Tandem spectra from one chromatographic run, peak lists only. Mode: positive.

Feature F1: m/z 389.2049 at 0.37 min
88.1133 86
104.9945 7
129.0535 4
135.0033 7
186.9930 4
225.0538 5
246.9509 7
262.9821 6
268.9912 6
307.1227 6
329.2422 4
344.9884 4
345.0178 4
372.2305 25
372.3100 4
389.2027 100

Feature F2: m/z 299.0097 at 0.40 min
130.9397 4
135.0027 100
186.9992 5
217.0061 7
217.0810 8
299.0094 57

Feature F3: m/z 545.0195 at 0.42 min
135.0036 21
217.0808 5
267.1455 4
267.1576 6
268.9921 9
269.0072 4
269.0291 7
299.0088 73
381.0088 7
381.1205 6
402.9950 3
462.9336 6
463.0145 42
484.9600 11
485.1194 3
545.0215 100

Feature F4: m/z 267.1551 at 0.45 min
59.0631 1
69.0713 1
88.9840 1
98.9855 5
101.0597 2
104.9950 1
121.0701 1
131.0840 1
147.0767 1
149.0238 1
155.0436 1
164.9554 5
165.0850 1
184.9977 5
185.1133 4
207.1009 3
207.1380 3
213.1661 1
221.1820 1
249.1267 2
249.1504 4
250.1728 2
267.1583 100

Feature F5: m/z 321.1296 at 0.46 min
80.9479 5
88.1095 4
91.0179 3
98.9798 3
104.9911 12
157.0854 11
170.1281 4
172.9443 3
200.9272 3
219.1798 4
229.0071 2
233.0422 15
238.9147 4
239.0227 5
239.0870 13
239.1203 5
260.9561 7
260.9790 8
261.1227 3
261.1568 7
262.9803 14
285.1880 7
286.1529 4
303.0201 6
303.1258 3
303.1479 7
304.1871 24
321.1320 100

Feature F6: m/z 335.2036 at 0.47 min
59.0634 7
128.9570 3
149.0226 4
164.9182 3
232.1684 5
256.9651 15
272.9085 1
275.1689 8
275.1889 3
279.0681 1
316.9954 2
317.2328 2
335.2040 100

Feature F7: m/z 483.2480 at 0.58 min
69.0467 13
97.0771 47
119.0859 11
135.0833 2
301.1479 9
342.9095 5
362.9021 2
362.9221 6
378.9666 2
415.2068 39
421.0232 2
422.8671 5
422.9532 12
423.1007 6
423.1530 4
423.2706 5
483.2415 100

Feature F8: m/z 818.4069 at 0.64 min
119.0857 9
281.1335 4
387.1819 27
404.2068 19
415.2108 100
432.2393 59
818.4026 48

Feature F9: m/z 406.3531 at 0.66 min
94.0788 3
105.0704 7
106.0715 3
121.0602 2
121.0725 4
130.0628 2
176.1256 3
220.9768 3
240.9309 3
256.2649 6
269.1226 9
371.2386 3
389.1852 46
406.3510 100

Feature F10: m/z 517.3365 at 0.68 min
100.1097 3
102.1290 27
103.0876 41
103.1319 12
119.0867 7
415.2167 6
456.9239 4
517.3337 100

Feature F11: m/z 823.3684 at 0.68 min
409.1588 19
437.1933 100
823.3588 12

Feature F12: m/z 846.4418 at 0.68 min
119.0850 11
281.1375 7
415.2102 100
432.2363 63
846.4370 39

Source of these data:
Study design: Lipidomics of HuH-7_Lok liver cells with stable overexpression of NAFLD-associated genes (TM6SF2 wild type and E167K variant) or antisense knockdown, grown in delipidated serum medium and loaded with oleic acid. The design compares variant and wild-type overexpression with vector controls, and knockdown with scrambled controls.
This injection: material: lipid standards; method: positive mode QTOF; run type: standard
Title: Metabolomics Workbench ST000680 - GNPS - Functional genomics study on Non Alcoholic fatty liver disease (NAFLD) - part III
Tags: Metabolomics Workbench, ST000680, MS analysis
